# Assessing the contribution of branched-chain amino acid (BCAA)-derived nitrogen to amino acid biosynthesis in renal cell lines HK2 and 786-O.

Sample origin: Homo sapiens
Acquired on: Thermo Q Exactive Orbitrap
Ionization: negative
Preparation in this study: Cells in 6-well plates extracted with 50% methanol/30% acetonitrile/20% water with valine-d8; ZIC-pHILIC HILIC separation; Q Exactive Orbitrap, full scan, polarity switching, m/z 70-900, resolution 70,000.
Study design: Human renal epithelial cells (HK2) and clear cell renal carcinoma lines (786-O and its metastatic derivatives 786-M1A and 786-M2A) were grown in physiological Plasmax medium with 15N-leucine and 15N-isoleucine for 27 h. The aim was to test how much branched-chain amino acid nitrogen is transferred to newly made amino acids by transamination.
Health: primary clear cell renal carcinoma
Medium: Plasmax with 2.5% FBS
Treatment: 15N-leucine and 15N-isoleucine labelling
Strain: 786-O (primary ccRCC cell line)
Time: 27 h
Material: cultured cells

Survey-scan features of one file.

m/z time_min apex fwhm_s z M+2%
261.072 10.74 4.2e5 9 - -
93.001 10.74 2.4e5 78 - -
506.097 10.74 1.5e5 9 - -
302.098 10.74 1.3e5 6 - -
173.045 10.74 9.5e4 8 - -
399.984 10.74 5.9e4 10 - -
84.009 10.77 6.2e5 85 - -
361.101 10.77 2.1e5 10 - -
684.083 10.77 1.7e5 14 1 -
225.099 10.77 1.6e5 13 - -
78.958 10.77 1.1e5 6 - -
543.112 10.77 8.3e4 14 - -
465.990 10.77 8.3e4 8 - -
240.044 10.77 7.7e4 8 - -
262.069 10.77 7.5e4 6 - -
451.086 10.77 7.1e4 6 - -
147.029 10.79 5.3e5 24 - -
236.030 10.79 3.9e5 11 - -
397.988 10.79 3.8e5 13 - -
388.013 10.79 3.7e5 11 - -
321.007 10.79 3.4e5 13 1 -
471.104 10.79 2.1e5 10 1 -
405.065 10.79 1.3e5 9 - -
172.142 10.79 9.3e4 9 - -
429.104 10.79 9.2e4 5 - -
384.080 10.79 8.9e4 13 - -
155.071 10.79 7.6e4 10 - -
215.046 10.79 6.6e4 13 - -
562.035 10.79 6.2e4 14 - -
565.095 10.79 6.0e4 8 - -
207.829 10.79 5.6e4 8 - -
398.985 10.81 1.5e5 10 - -
216.830 10.81 9.6e4 61 - -
175.061 10.81 9.2e4 18 - -
265.147 10.81 9.1e4 6 - -
211.133 10.81 7.9e4 9 - -
329.123 10.81 6.2e4 6 - -
245.102 10.81 5.3e4 20 - -
412.031 10.81 5.1e4 6 - -
318.021 10.81 5.1e4 11 - -
168.050 10.81 4.9e4 10 - -
121.040 10.83 3.7e5 20 - -
140.071 10.83 1.5e5 23 - -
411.089 10.83 1.0e5 8 - -
185.081 10.83 9.3e4 79 - -
231.023 10.83 8.8e4 6 - -
273.992 10.83 8.4e4 5 - -
116.071 10.83 8.2e4 11 - -
215.092 10.83 7.3e4 9 - -
187.061 10.83 7.1e4 42 - -
149.060 10.83 6.7e4 8 - -
350.040 10.83 5.5e4 6 - -
89.037 10.85 3.2e5 5 - -
125.097 10.85 1.2e5 30 - -
208.934 10.85 6.3e4 8 - -
219.207 10.85 5.4e4 9 - -
189.040 10.85 5.1e4 15 - -
134.894 10.85 5.1e4 13 - -
301.064 10.87 4.8e5 15 - -
302.061 10.87 3.1e5 9 - -
369.067 10.87 1.2e5 8 - -
323.046 10.87 1.0e5 14 - -
86.025 10.87 7.9e4 42 - -
156.030 10.89 9.2e4 13 - -
113.061 10.89 8.3e4 43 - -
143.034 10.89 7.9e4 26 - -
137.035 10.89 7.3e4 67 - -
131.988 10.89 5.7e4 14 - -
324.043 10.89 5.2e4 11 - -
307.114 10.89 5.0e4 26 - -
261.149 10.89 4.7e4 4 - -
125.900 10.91 4.0e5 6 - -
214.832 10.91 2.2e5 61 - -
345.028 10.91 8.4e4 15 - -
219.185 10.91 7.5e4 14 - -
484.074 10.91 5.8e4 8 - -
217.082 10.91 5.0e4 9 - -
130.051 10.93 8.5e5 11 1 26
103.999 10.93 7.1e5 16 - -
288.046 10.93 7.0e5 11 - -
114.019 10.93 6.2e5 15 1 -
305.995 10.93 6.0e5 13 - -
155.009 10.93 3.9e5 13 - -
131.048 10.93 2.0e5 11 - -
231.955 10.93 2.0e5 8 - -
306.992 10.93 1.6e5 14 - -
187.987 10.93 1.6e5 14 - -
203.834 10.93 1.4e5 42 - -
172.025 10.93 1.2e5 21 - -
110.024 10.93 1.1e5 44 - -
309.031 10.93 1.1e5 11 - -
483.077 10.93 1.0e5 10 - -
121.066 10.93 7.6e4 11 - -
442.068 10.93 6.3e4 6 - -
478.066 10.93 5.9e4 8 - -
143.975 10.93 5.8e4 8 - -
141.923 10.93 5.5e4 19 - -
89.037 10.96 6.1e5 11 - -
76.970 10.96 2.7e5 8 - -
115.920 10.96 2.3e5 14 - -
115.016 10.96 1.7e5 13 - -
194.004 10.96 1.6e5 16 - -
272.054 10.96 9.7e4 10 - -
307.992 10.96 7.3e4 6 - -
456.084 10.96 5.9e4 6 - -
329.107 10.96 5.3e4 11 - -
216.012 10.96 5.3e4 10 - -
195.001 10.96 5.0e4 15 - -
116.928 10.98 6.2e5 14 - -
383.972 10.98 3.4e5 14 - -
132.034 10.98 2.6e5 10 - -
99.926 10.98 1.1e5 48 - -
132.041 10.98 7.4e4 9 - -
443.065 10.98 6.8e4 8 - -
188.984 10.98 6.7e4 9 - -
332.010 10.98 5.5e4 11 - -
461.095 10.98 4.8e4 11 - -
105.936 11.00 6.7e5 13 - -
112.040 11.00 2.5e5 24 - -
160.061 11.00 2.3e5 13 - -
196.070 11.00 1.5e5 14 - -
185.154 11.00 1.2e5 57 - -
331.013 11.00 8.8e4 11 - -
461.949 11.00 7.0e4 8 - -
307.125 11.00 5.2e4 9 - -
95.980 11.02 4.4e5 13 - -
121.040 11.02 4.2e5 11 - -
384.970 11.02 1.2e5 15 1 -
157.050 11.02 9.6e4 70 - -
382.550 11.02 9.6e4 16 - -
227.201 11.02 7.6e4 32 - -
310.028 11.02 6.3e4 10 - -
180.066 11.02 6.2e4 18 - -
215.056 11.02 4.8e4 11 - -
125.900 11.04 4.3e5 35 - -
217.007 11.04 2.0e5 13 - -
190.017 11.04 1.3e5 13 - -
468.128 11.04 6.3e4 13 - -
243.098 11.04 5.0e4 10 - -
94.993 11.06 1.4e5 21 - -
259.976 11.06 1.2e5 15 - -
159.066 11.06 1.0e5 44 - -
474.145 11.06 9.6e4 13 - -
132.086 11.06 7.8e4 18 - -
213.016 11.06 4.9e4 10 - -
108.021 11.06 4.8e4 29 - -
348.053 11.08 1.5e5 10 - -
278.000 11.08 6.6e4 15 - -
223.798 11.08 6.4e4 9 - -
254.881 11.10 2.2e5 30 - -
80.917 11.10 1.9e5 13 - -
218.004 11.10 4.7e4 14 - -
173.957 11.12 7.7e5 8 - -
231.023 11.12 1.2e5 14 - -
341.108 11.12 9.0e4 16 - -
133.087 11.12 8.0e4 59 - -
330.861 11.12 7.6e4 25 - -
299.968 11.12 6.7e4 10 - -
235.953 11.14 5.5e5 71 - -
146.965 11.14 3.2e5 6 - -
104.035 11.14 1.8e5 28 - -
236.952 11.14 7.0e4 32 - -
332.859 11.14 6.7e4 26 - -
273.991 11.14 6.7e4 18 - -
172.949 11.14 6.7e4 8 - -
99.081 11.14 5.1e4 13 - -
315.927 11.14 5.0e4 29 - -
172.964 11.14 4.9e4 13 - -
379.955 11.14 4.8e4 18 - -
105.936 11.16 6.6e5 14 - -
80.012 11.16 2.4e5 236 - -
343.090 11.16 1.0e5 10 - -
156.066 11.16 9.4e4 34 - -
391.908 11.16 6.9e4 29 - -
154.027 11.19 3.4e5 20 - -
404.104 11.19 1.5e5 21 - -
78.959 11.19 1.1e5 6 - -
219.186 11.19 8.4e4 49 - -
146.965 11.21 4.1e5 5 - -
76.970 11.21 3.4e5 19 - -
107.934 11.21 3.3e5 11 - -
252.883 11.21 2.0e5 34 - -
234.921 11.21 1.8e5 25 - -
343.124 11.21 5.2e4 9 - -
109.052 11.21 5.2e4 27 - -
313.984 11.21 4.9e4 13 - -
95.980 11.23 4.8e5 16 - -
78.919 11.23 1.6e5 29 - -
122.985 11.23 1.2e5 20 - -
262.144 11.23 8.0e4 68 - -
120.045 11.23 7.8e4 53 - -
260.128 11.23 6.8e4 24 - -
258.920 11.23 6.0e4 37 - -
311.901 11.23 5.0e4 19 - -
169.098 11.25 2.7e5 55 - -
94.993 11.25 1.2e5 8 - -
134.865 11.25 5.2e4 19 - -
154.062 11.27 2.8e5 40 - -
78.959 11.27 1.1e5 5 - -
244.170 11.27 5.8e4 26 - -
198.954 11.29 1.4e5 80 - -
154.037 11.29 1.2e5 58 - -
172.950 11.29 6.8e4 21 - -
168.043 11.29 6.7e4 23 - -
94.990 11.29 5.7e4 23 - -
180.951 11.29 4.7e4 21 - -
172.980 11.29 4.7e4 16 - -
182.058 11.31 7.8e5 24 1 -
334.125 11.31 3.7e5 11 1 -
164.035 11.31 2.6e5 60 - -
142.917 11.31 1.1e5 27 - -
118.051 11.31 1.0e5 42 - -
172.965 11.31 6.0e4 15 - -
152.011 11.33 9.9e4 20 - -
176.817 11.33 6.9e4 49 - -
277.144 11.33 6.3e4 17 - -
101.981 11.33 5.6e4 18 - -
117.019 11.35 7.9e5 13 1 -
171.006 11.35 3.8e5 14 - -
219.166 11.35 9.4e4 23 - -
222.764 11.35 6.8e4 14 - -
172.951 11.35 6.7e4 14 - -
228.064 11.35 6.4e4 20 - -
394.850 11.35 5.6e4 23 - -
229.082 11.35 5.2e4 10 - -
254.046 11.35 5.2e4 9 - -
146.965 11.38 6.6e5 10 - -
144.975 11.38 4.2e5 57 - -
96.977 11.38 3.7e5 70 - -
300.048 11.38 8.5e4 18 - -
312.914 11.38 6.0e4 20 - -
129.092 11.40 5.9e5 9 - -
253.049 11.40 1.7e5 11 - -
400.867 11.40 8.3e4 24 - -
274.880 11.40 7.2e4 29 - -
268.924 11.40 5.2e4 22 - -
122.024 11.40 5.1e4 21 - -
193.035 11.42 7.4e5 20 1 -
334.896 11.42 1.2e5 23 - -
328.878 11.42 1.2e5 25 - -
140.919 11.42 1.1e5 31 - -
105.936 11.44 6.0e5 14 - -
103.040 11.44 2.4e5 15 - -
103.003 11.44 1.1e5 60 - -
145.007 11.44 1.1e5 6 - -
280.103 11.44 7.1e4 10 - -
100.004 11.44 5.6e4 24 - -
94.971 11.44 5.3e4 25 - -
166.996 11.46 1.2e5 13 - -
178.815 11.46 9.7e4 35 - -
227.936 11.46 9.6e4 13 - -
396.956 11.46 6.3e4 13 - -
132.867 11.48 4.1e5 5 - -
124.007 11.48 3.5e5 5 - -
208.934 11.48 3.4e5 5 - -
179.046 11.48 2.2e5 15 - -
134.865 11.48 1.9e5 6 - -
98.967 11.48 1.9e5 70 - -
210.931 11.48 1.2e5 6 - -
286.911 11.48 1.1e5 5 - -
96.985 11.48 1.0e5 66 - -
197.957 11.48 5.5e4 45 - -
219.140 11.48 5.4e4 25 - -
179.030 11.50 1.5e5 13 - -
113.024 11.50 1.1e5 34 - -
203.067 11.50 6.4e4 13 - -
284.098 11.50 5.7e4 8 - -
239.016 11.50 5.3e4 22 - -
103.999 11.52 6.2e5 18 - -
129.092 11.52 5.9e5 13 - -
134.047 11.52 5.5e5 32 1 6
99.009 11.52 3.8e5 13 - -
487.099 11.52 2.0e5 10 1 -
94.993 11.52 1.5e5 15 - -
263.038 11.52 1.5e5 14 - -
258.038 11.52 1.3e5 11 - -
344.975 11.52 1.1e5 11 - -
346.055 11.52 9.5e4 16 - -
245.027 11.52 9.3e4 13 - -
213.185 11.52 6.5e4 43 - -
144.030 11.52 6.4e4 11 - -
307.002 11.52 6.4e4 9 - -
190.972 11.52 6.3e4 14 - -
264.160 11.52 5.5e4 39 - -
223.045 11.52 5.4e4 15 - -
299.014 11.52 5.2e4 10 - -
205.052 11.52 4.9e4 9 - -
298.114 11.52 4.9e4 11 - -
258.981 11.55 5.9e5 18 1 104
278.981 11.55 3.6e5 14 1 -
239.022 11.55 2.1e5 16 - -
239.077 11.55 1.8e5 13 - -
367.104 11.55 1.7e5 9 - -
241.030 11.55 1.7e5 14 - -
235.013 11.55 1.6e5 14 - -
141.019 11.55 1.5e5 13 - -
159.029 11.55 1.2e5 14 - -
116.035 11.55 9.7e4 55 - -
145.020 11.55 9.2e4 13 - -
228.048 11.55 5.9e4 8 - -
171.041 11.55 5.0e4 15 - -
173.081 11.55 4.9e4 22 - -
168.990 11.57 5.9e5 13 - -
201.037 11.57 4.0e5 13 - -
225.061 11.57 2.0e5 14 - -
349.161 11.57 1.6e5 14 - -
316.999 11.57 1.2e5 15 - -
222.061 11.57 6.8e4 8 - -
131.035 11.57 6.3e4 56 - -
110.975 11.57 5.9e4 5 - -
285.020 11.57 5.1e4 11 - -
102.056 11.59 4.3e5 16 - -
293.175 11.59 4.2e5 63 - -
417.187 11.59 3.5e5 13 1 -
429.057 11.59 3.3e5 11 - -
221.012 11.59 3.0e5 15 - -
125.024 11.59 2.2e5 15 - -
283.029 11.59 1.5e5 11 - -
240.143 11.59 1.2e5 71 - -
219.048 11.59 9.5e4 11 - -
116.959 11.59 8.9e4 72 - -
257.033 11.59 7.2e4 22 - -
97.029 11.59 7.0e4 18 - -
361.007 11.59 6.2e4 5 - -
111.008 11.59 5.9e4 15 - -
261.978 11.59 5.1e4 10 - -
135.045 11.61 2.3e5 406 - -
179.078 11.61 1.3e5 9 - -
78.959 11.61 1.1e5 33 - -
126.905 11.61 8.0e4 62 - -
177.040 11.61 7.7e4 15 - -
265.147 11.61 7.2e4 23 - -
238.108 11.61 6.8e4 13 - -
473.238 11.61 6.7e4 11 - -
246.967 11.61 6.2e4 6 - -
105.936 11.63 6.8e5 6 - -
107.934 11.63 3.5e5 23 - -
125.900 11.63 3.5e5 6 - -
650.038 11.63 2.9e5 13 1 -
238.127 11.63 2.3e5 60 - -
188.092 11.63 1.7e5 20 - -
170.082 11.63 1.1e5 66 - -
396.114 11.63 1.0e5 10 - -
639.046 11.63 8.1e4 9 2 -
215.092 11.63 5.3e4 17 - -
95.014 11.63 4.9e4 28 - -
103.076 11.63 4.7e4 29 - -
93.019 11.65 1.2e5 90 - -
411.089 11.65 1.1e5 11 - -
163.061 11.65 1.0e5 67 - -
644.020 11.65 8.2e4 14 - -
628.554 11.65 7.2e4 6 - -
199.133 11.65 6.2e4 51 - -
666.003 11.65 5.8e4 10 - -
191.056 11.65 4.8e4 17 - -
672.019 11.67 1.6e5 13 1 -
294.178 11.67 8.4e4 57 - -
132.923 11.67 8.3e4 57 - -
173.045 11.67 6.2e4 14 - -
286.911 11.67 6.1e4 15 - -
105.936 11.69 5.8e5 5 - -
210.028 11.69 1.0e5 13 - -
140.978 11.69 8.4e4 61 - -
273.037 11.69 8.2e4 11 - -
172.949 11.69 6.1e4 10 - -
710.047 11.69 4.7e4 13 - -
125.900 11.71 2.8e5 22 - -
310.901 11.71 2.4e5 22 - -
155.946 11.71 1.9e5 53 - -
314.930 11.71 8.0e4 17 - -
118.927 11.71 6.9e4 24 - -
210.931 11.71 5.6e4 20 - -
236.952 11.71 5.6e4 18 - -
292.891 11.73 1.5e5 19 - -
114.934 11.73 9.6e4 37 - -
94.983 11.73 7.6e4 20 - -
391.908 11.73 6.8e4 23 - -
370.868 11.73 5.9e4 17 - -
129.092 11.76 5.9e5 9 - -
313.930 11.76 4.2e5 27 - -
94.993 11.76 1.4e5 6 - -
281.150 11.76 1.3e5 76 1 -
121.029 11.78 8.5e5 66 - -
146.965 11.78 4.0e5 8 - -
613.139 11.78 3.8e5 11 1 -
219.166 11.78 9.6e4 15 - -
223.133 11.78 9.5e4 96 - -
172.951 11.78 6.3e4 14 - -
148.991 11.78 5.3e4 9 - -
139.023 11.78 4.9e4 23 - -
117.928 11.80 2.0e5 60 - -
273.882 11.80 1.8e5 25 - -
229.011 11.80 1.7e5 27 - -
188.939 11.80 1.5e5 57 - -
140.919 11.80 1.3e5 20 - -
180.812 11.80 4.8e4 17 - -
272.883 11.82 8.8e5 24 - -
195.905 11.82 6.1e5 65 1 4
233.924 11.82 2.7e5 20 1 -
254.881 11.82 1.7e5 25 - -
